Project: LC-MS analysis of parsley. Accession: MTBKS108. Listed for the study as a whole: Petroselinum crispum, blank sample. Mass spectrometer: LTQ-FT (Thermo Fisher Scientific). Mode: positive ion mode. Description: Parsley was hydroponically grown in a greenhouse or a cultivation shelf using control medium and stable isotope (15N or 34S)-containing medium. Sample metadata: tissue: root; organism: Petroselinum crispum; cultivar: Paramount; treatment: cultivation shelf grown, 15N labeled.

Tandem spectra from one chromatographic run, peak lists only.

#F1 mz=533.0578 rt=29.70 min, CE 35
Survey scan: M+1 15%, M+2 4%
319.1475   3, 349.0173   12, 355.1078   15, 356.2336   3, 401.1304   7, 450.8621   2, 457.0261   18, 486.4245   9, 487.0798   100

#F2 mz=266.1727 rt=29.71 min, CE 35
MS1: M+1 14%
94.8731   7, 114.8579   6, 186.9769   10, 221.1567   100, 224.8575   18, 238.1127   13, 248.0546   31, 248.9447   14, 260.1036   18

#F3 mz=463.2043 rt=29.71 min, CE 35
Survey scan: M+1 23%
243.1642   100, 248.9684   11, 298.1601   6, 301.0112   17, 314.9136   7, 329.3117   77, 428.0896   11, 445.2442   85

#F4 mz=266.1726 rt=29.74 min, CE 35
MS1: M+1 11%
81.0173   6, 118.1055   8, 176.9947   4, 179.1853   5, 179.9641   4, 194.1098   4, 209.8844   3, 217.2184   4, 220.1457   45, 221.1723   100, 230.1865   6, 233.1639   4, 238.1776   44, 239.2089   4, 248.1267   59, 251.0075   7

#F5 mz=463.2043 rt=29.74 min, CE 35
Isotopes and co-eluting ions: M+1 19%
197.0187   14, 209.0164   8, 214.8118   17, 217.2036   5, 243.1108   91, 249.2734   17, 295.2357   5, 301.1996   16, 315.2305   16, 329.3114   87, 341.2090   6, 345.3044   12, 373.2495   9, 375.1312   8, 417.1523   5, 419.1549   10, 427.1235   14, 432.3353   6, 443.1483   7, 445.1738   100

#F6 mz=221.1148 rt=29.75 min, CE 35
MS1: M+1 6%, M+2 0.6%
91.9300   12, 116.9301   3, 117.9496   2, 176.1113   3, 186.0386   28, 204.0051   100

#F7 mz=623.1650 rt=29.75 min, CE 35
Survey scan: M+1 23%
209.2649   4, 259.1547   2, 267.1866   7, 285.1331   30, 289.1240   4, 295.1667   18, 305.0982   5, 313.1912   76, 318.7588   2, 331.2328   4, 349.0222   2, 367.3167   4, 419.3572   35, 425.1507   10, 443.2280   58, 461.1104   100, 493.0583   14, 515.0754   3, 547.0204   3, 577.0994   2, 601.0222   3, 604.9437   9

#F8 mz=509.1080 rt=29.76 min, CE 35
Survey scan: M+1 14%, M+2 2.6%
170.9977   71, 171.9787   37, 232.0443   4, 261.0112   100, 262.0826   69, 263.2925   3, 303.0620   5, 304.0387   4, 342.2574   3, 361.4171   3, 369.1602   3, 379.0901   14, 380.2695   5, 424.2635   5, 456.0917   11, 461.7379   3, 473.0893   4, 474.1587   13, 491.2905   31, 492.2838   42, 501.3876   5, 502.8398   5

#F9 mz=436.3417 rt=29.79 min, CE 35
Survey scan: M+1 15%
279.1574   3, 350.4141   2, 391.0692   100, 418.0781   5, 427.2790   4

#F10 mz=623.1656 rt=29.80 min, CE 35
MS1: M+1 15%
181.2332   3, 221.0329   6, 226.9128   3, 259.0574   3, 266.8690   4, 285.0440   14, 295.0575   10, 313.1582   80, 330.9648   12, 335.2486   6, 418.3518   4, 419.3208   28, 433.1656   7, 434.1418   4, 443.2073   56, 461.2476   100, 475.3730   4, 488.9735   3, 493.1723   46, 576.6435   5, 605.1381   13, 612.8300   6

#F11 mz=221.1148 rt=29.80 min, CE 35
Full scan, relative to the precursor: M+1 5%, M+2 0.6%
91.9432   15, 176.1540   4, 186.0971   28, 204.0219   100

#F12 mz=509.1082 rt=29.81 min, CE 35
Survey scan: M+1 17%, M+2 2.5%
170.8925   81, 172.0544   20, 261.1053   100, 262.0919   75, 268.1707   4, 308.2590   5, 313.2456   7, 321.1290   7, 345.1471   4, 351.1857   5, 361.2081   9, 391.2479   5, 440.9444   5, 448.0677   5, 455.2401   4, 456.1599   10, 463.8909   20, 474.1535   20, 487.9279   9, 491.2977   52, 492.3832   66, 501.3491   10

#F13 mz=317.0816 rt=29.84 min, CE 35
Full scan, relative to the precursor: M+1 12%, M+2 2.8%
122.9610   100, 154.9910   54, 195.1152   36, 252.9910   5, 271.0675   5, 273.1138   3, 275.0568   3, 276.1214   5, 281.0804   11, 299.1121   23

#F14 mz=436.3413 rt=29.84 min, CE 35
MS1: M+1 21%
334.1236   4, 384.2883   4, 391.0269   100, 392.0592   6, 418.2917   4

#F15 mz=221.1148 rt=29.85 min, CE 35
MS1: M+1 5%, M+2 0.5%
72.8837   2, 90.8781   28, 91.9665   16, 176.1294   4, 186.0779   23, 203.1712   5, 204.0441   100

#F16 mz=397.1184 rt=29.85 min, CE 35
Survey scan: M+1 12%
217.0353   2, 235.0813   2, 249.0146   12, 267.1399   100, 321.1226   6, 379.1718   8

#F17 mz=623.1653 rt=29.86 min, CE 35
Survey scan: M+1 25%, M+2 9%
205.0784   4, 208.8160   3, 251.2640   3, 267.2998   7, 269.2947   5, 294.9567   19, 305.2387   4, 313.1398   100, 330.9599   28, 389.1031   3, 403.1385   8, 409.4112   5, 419.3620   82, 443.1233   80, 461.2321   93, 489.4480   7, 493.1262   22, 515.4958   5, 525.4024   3, 532.4529   3, 605.2745   39, 614.3719   4

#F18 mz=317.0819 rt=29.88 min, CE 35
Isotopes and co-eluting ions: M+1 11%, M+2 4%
122.8871   48, 154.9256   100, 194.9936   14, 253.0431   4, 276.1315   5, 280.9972   8, 298.9967   14

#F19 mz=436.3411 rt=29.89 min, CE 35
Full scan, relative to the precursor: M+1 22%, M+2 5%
275.1992   4, 331.1909   4, 373.7990   3, 391.0588   100, 392.1314   5, 405.8570   3, 407.3949   2, 418.1559   6

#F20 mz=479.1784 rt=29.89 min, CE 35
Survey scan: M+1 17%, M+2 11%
210.8623   7, 234.2678   3, 257.9601   2, 259.0876   33, 299.0888   5, 317.2020   7, 331.3131   3, 339.0709   5, 349.0831   51, 354.9887   2, 357.2031   2, 360.2439   3, 372.9440   3, 381.7588   7, 389.1156   14, 397.6660   2, 413.4142   3, 414.8626   2, 433.2580   4, 443.3160   11, 449.2236   6, 461.2898   100

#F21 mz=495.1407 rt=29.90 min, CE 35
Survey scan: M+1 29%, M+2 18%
275.2195   2, 311.2578   3, 347.1572   35, 364.1668   13, 365.1664   49, 404.2223   3, 405.1609   5, 441.2569   2, 459.1496   49, 476.1347   12, 477.2018   100

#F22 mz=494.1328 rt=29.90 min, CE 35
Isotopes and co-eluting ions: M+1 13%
305.9415   2, 316.1102   3, 346.0389   27, 363.3687   7, 364.0880   69, 378.0041   4, 386.1554   6, 404.1428   32, 458.1732   47, 476.2003   100, 485.7856   3

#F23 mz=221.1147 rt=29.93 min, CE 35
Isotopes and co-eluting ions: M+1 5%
72.8929   3, 90.8937   41, 116.9022   5, 175.0507   5, 185.0076   27, 203.0414   100

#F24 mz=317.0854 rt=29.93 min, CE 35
122.9613   16, 154.8903   100, 195.0202   6, 253.0853   3, 276.1196   4, 281.0695   5, 299.0480   7

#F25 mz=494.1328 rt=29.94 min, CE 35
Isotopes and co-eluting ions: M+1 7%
316.1222   3, 346.1424   23, 364.0734   78, 386.3251   6, 404.1610   35, 458.2233   53, 475.3029   5, 476.1951   100, 487.8285   2

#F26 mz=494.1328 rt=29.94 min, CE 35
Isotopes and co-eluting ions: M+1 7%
311.1204   3, 317.1092   2, 347.1828   42, 364.1360   15, 365.2050   50, 403.9947   4, 405.2426   8, 441.2827   3, 458.2366   5, 459.2016   45, 476.2605   14, 477.2953   100

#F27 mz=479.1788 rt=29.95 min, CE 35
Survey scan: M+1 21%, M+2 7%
139.0336   4, 211.2299   3, 259.1153   33, 317.0317   6, 331.1187   10, 347.2749   14, 349.1263   42, 355.2645   2, 379.2232   3, 388.9154   9, 397.9001   4, 403.3343   4, 417.0242   3, 443.2411   12, 460.0758   4, 461.3510   100, 470.4219   3

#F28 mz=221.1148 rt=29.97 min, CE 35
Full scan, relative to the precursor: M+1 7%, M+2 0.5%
72.9622   3, 90.9684   42, 116.9890   5, 175.1311   4, 185.0445   30, 203.0206   100

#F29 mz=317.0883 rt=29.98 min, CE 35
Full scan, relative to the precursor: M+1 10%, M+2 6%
122.9700   8, 154.9012   100, 195.0361   3, 253.0427   2, 276.0711   2, 280.9809   4, 299.1834   5

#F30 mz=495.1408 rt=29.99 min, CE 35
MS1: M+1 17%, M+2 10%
275.1799   2, 329.0840   3, 333.2520   4, 346.1900   7, 347.1542   38, 364.1157   28, 365.1712   48, 387.0980   4, 404.1635   14, 405.1429   7, 441.2599   3, 449.3850   3, 458.6687   13, 459.3217   41, 476.2466   32, 477.2482   100
